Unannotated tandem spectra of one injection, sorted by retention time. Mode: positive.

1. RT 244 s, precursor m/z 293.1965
[230.904,544] | [223.147,382] | [222.915,512] | [221.002,374] | [220.136,398] | [213.094,674] | [212.094,999] | [204.097,422] | [194.086,779] | [193.114,447] | [170.920,398] | [163.966,471] | [161.061,349] | [160.135,739]

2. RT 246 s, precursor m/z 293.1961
[288.918,391] | [263.113,391] | [248.103,508] | [244.127,400] | [239.108,999] | [231.165,408] | [230.104,982] | [216.903,516] | [212.097,858] | [207.053,433] | [194.085,591] | [193.122,949] | [160.134,450] | [152.952,366]

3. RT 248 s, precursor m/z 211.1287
[200.000,607] | [194.084,999] | [189.081,658] | [186.106,734] | [184.108,607] | [179.084,569] | [161.084,632] | [161.046,632] | [159.964,670] | [133.980,632] | [131.080,582] | [115.970,619] | [100.989,683] | [98.984,557]

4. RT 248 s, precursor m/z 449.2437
[449.241,978] | [340.893,237] | [285.152,250] | [285.110,728] | [276.113,732] | [267.147,207] | [267.099,656] | [259.096,347] | [258.101,999] | [241.088,207] | [240.089,953] | [156.141,203] | [111.971,207] | [57.960,199]

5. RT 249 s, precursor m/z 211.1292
[202.128,437] | [194.083,999] | [193.078,333] | [189.084,385] | [186.957,333] | [183.975,400] | [171.986,385] | [171.071,333] | [170.920,348] | [168.075,444] | [157.055,592] | [140.035,385] | [126.990,340] | [100.085,414]

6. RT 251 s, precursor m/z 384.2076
[223.144,41] | [206.134,34] | [205.132,999] | [184.154,31] | [183.148,240] | [178.122,140] | [156.138,118] | [102.067,39]

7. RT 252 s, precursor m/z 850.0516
[850.050,230] | [829.080,144] | [808.997,333] | [808.002,999] | [757.676,144] | [687.757,134] | [686.687,144] | [608.818,130] | [494.740,158] | [477.807,148] | [413.265,124] | [394.183,144] | [387.102,117] | [363.207,172]

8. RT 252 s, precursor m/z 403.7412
[400.909,534] | [360.878,511] | [340.166,639] | [312.888,581] | [309.143,651] | [229.072,639] | [177.115,523] | [167.090,488] | [134.066,592] | [133.089,999] | [124.078,488] | [97.932,581] | [72.966,523] | [52.983,581]

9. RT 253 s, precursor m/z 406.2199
[403.712,609] | [386.296,640] | [385.764,624] | [373.194,671] | [350.824,640] | [347.261,656] | [344.179,609] | [338.080,609] | [328.679,656] | [211.137,843] | [155.096,765] | [144.073,999] | [133.086,687] | [128.058,624]

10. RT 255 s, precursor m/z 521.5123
[507.500,236] | [499.474,232] | [498.494,409] | [480.687,236] | [480.489,421] | [451.984,341] | [451.487,691] | [442.488,999] | [416.488,253] | [403.464,282] | [395.979,236] | [395.471,245] | [386.475,320] | [377.466,375]

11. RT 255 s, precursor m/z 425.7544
[423.688,475] | [393.148,514] | [355.094,466] | [301.119,601] | [287.138,737] | [283.165,427] | [221.137,514] | [188.107,485] | [173.084,534] | [166.089,524] | [144.078,999] | [133.085,737] | [124.087,553] | [122.064,553]

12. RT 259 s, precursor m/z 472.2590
[472.254,999] | [413.263,83] | [409.124,79] | [320.845,84] | [254.148,79] | [221.135,96] | [217.096,76] | [210.112,84] | [166.094,86] | [163.078,86] | [152.944,95] | [149.056,86] | [144.079,81] | [133.088,162]

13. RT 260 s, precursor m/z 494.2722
[494.270,999] | [461.251,126] | [451.231,118] | [404.400,121] | [401.156,116] | [397.850,121] | [338.889,116] | [334.929,121] | [330.102,123] | [310.179,121] | [233.126,138] | [188.102,220] | [166.092,291] | [144.076,234]

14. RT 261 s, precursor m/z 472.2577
[472.252,999] | [470.244,366] | [388.897,382] | [376.844,341] | [371.170,374] | [370.921,325] | [333.074,487] | [235.106,374] | [177.117,333] | [168.108,406] | [147.103,447] | [146.094,374] | [133.088,585] | [131.071,325]

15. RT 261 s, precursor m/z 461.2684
[418.847,494] | [406.857,483] | [403.060,548] | [389.855,666] | [372.222,537] | [367.113,494] | [322.913,483] | [317.875,462] | [309.185,516] | [188.099,526] | [163.121,505] | [144.106,473] | [144.077,999] | [133.085,601]

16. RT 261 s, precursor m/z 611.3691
[611.362,999] | [609.378,306] | [560.350,362] | [552.944,475] | [520.550,427] | [507.706,330] | [489.767,330] | [476.833,338] | [461.247,459] | [455.511,330] | [419.418,370] | [320.118,330] | [296.868,314] | [195.121,467]

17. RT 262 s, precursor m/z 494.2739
[494.274,999] | [491.862,196] | [450.838,183] | [450.470,210] | [431.132,201] | [423.180,259] | [410.196,272] | [398.863,214] | [372.660,178] | [311.253,205] | [205.136,187] | [171.175,201] | [155.096,223] | [113.119,196]

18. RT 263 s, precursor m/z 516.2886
[516.283,999] | [513.242,161] | [493.257,322] | [461.110,169] | [450.491,201] | [409.902,169] | [331.887,254] | [320.179,205] | [261.122,173] | [223.096,169] | [210.115,230] | [166.088,350] | [144.077,379] | [133.084,161]

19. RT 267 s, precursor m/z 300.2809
[263.737,451] | [254.084,346] | [244.955,419] | [235.163,644] | [208.172,491] | [206.118,354] | [202.114,346] | [181.160,338] | [173.105,435] | [161.140,346] | [147.118,330] | [141.168,330] | [140.145,999] | [121.101,427]

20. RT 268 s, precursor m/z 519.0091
[507.492,999] | [498.497,454] | [488.231,292] | [480.482,265] | [452.496,292] | [451.500,535] | [442.815,243] | [442.486,292] | [436.886,265] | [424.984,270] | [424.500,330] | [396.070,292] | [395.979,243] | [144.080,281]

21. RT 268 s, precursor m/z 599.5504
[599.546,999] | [597.512,327] | [592.153,314] | [516.756,314] | [480.827,253] | [436.937,265] | [420.780,253] | [408.847,240] | [391.882,234] | [380.850,290] | [185.106,278] | [161.018,265] | [140.144,253] | [133.081,376]

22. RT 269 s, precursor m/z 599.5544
[599.547,999] | [597.334,274] | [583.885,280] | [529.983,244] | [502.330,268] | [427.063,311] | [319.076,231] | [281.056,286] | [247.093,244] | [229.114,280] | [190.050,292] | [140.144,244] | [139.041,292] | [129.089,250]

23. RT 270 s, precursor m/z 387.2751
[370.856,309] | [360.870,331] | [336.917,359] | [311.000,352] | [282.887,388] | [269.923,359] | [205.133,999] | [187.919,323] | [181.042,309] | [179.130,345] | [178.116,920] | [149.021,367] | [126.104,374] | [109.102,359]

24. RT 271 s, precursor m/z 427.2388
[412.296,725] | [392.150,854] | [381.853,822] | [359.899,725] | [358.172,902] | [356.844,918] | [353.891,999] | [342.862,757] | [319.236,741] | [245.126,854] | [227.083,822] | [223.087,741] | [185.116,838] | [173.100,741]

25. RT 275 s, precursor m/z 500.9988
[499.248,999] | [498.246,682] | [498.203,666] | [489.441,733] | [484.995,682] | [479.750,882] | [462.992,666] | [454.221,782] | [445.159,799] | [288.867,849] | [263.123,766] | [205.130,733] | [173.079,816] | [133.086,866]

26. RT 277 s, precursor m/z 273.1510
[255.209,710] | [235.125,522] | [234.946,666] | [226.117,999] | [223.155,633] | [216.939,733] | [212.914,633] | [211.079,688] | [204.931,555] | [203.092,522] | [198.082,644] | [197.112,633] | [181.103,588] | [171.047,577]

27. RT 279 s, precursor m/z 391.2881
[389.255,294] | [336.822,162] | [335.199,169] | [294.845,162] | [270.205,142] | [253.111,162] | [239.112,139] | [177.091,159] | [173.047,139] | [167.021,162] | [149.099,139] | [149.025,999] | [145.107,139] | [113.983,162]

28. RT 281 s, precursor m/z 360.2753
[333.238,523] | [284.853,558] | [282.128,674] | [258.904,558] | [233.014,523] | [227.142,523] | [223.108,581] | [208.922,488] | [208.129,511] | [207.122,616] | [163.017,511] | [144.102,999] | [139.114,534] | [123.124,558]

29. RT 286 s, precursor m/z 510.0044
[492.281,749] | [472.254,718] | [468.805,827] | [463.254,859] | [428.511,812] | [408.046,781] | [395.472,952] | [367.880,749] | [351.207,999] | [346.179,718] | [306.165,797] | [277.176,827] | [250.156,703] | [195.116,797]

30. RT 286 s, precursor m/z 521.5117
[507.497,705] | [499.005,470] | [498.487,492] | [489.474,668] | [480.499,624] | [451.487,845] | [442.489,999] | [432.476,389] | [395.978,433] | [395.482,896] | [386.972,419] | [386.471,793] | [329.000,411] | [124.082,485]

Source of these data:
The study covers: Acropora, Porites
Instrument: maXis
Extract: 70% methanol
Transect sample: B
Setting: Starbuck island
Material: coral or algae tissue disc
Method: maXis qTOF positive mode
Title: Southern Line Islands Coral Interactions metabolome
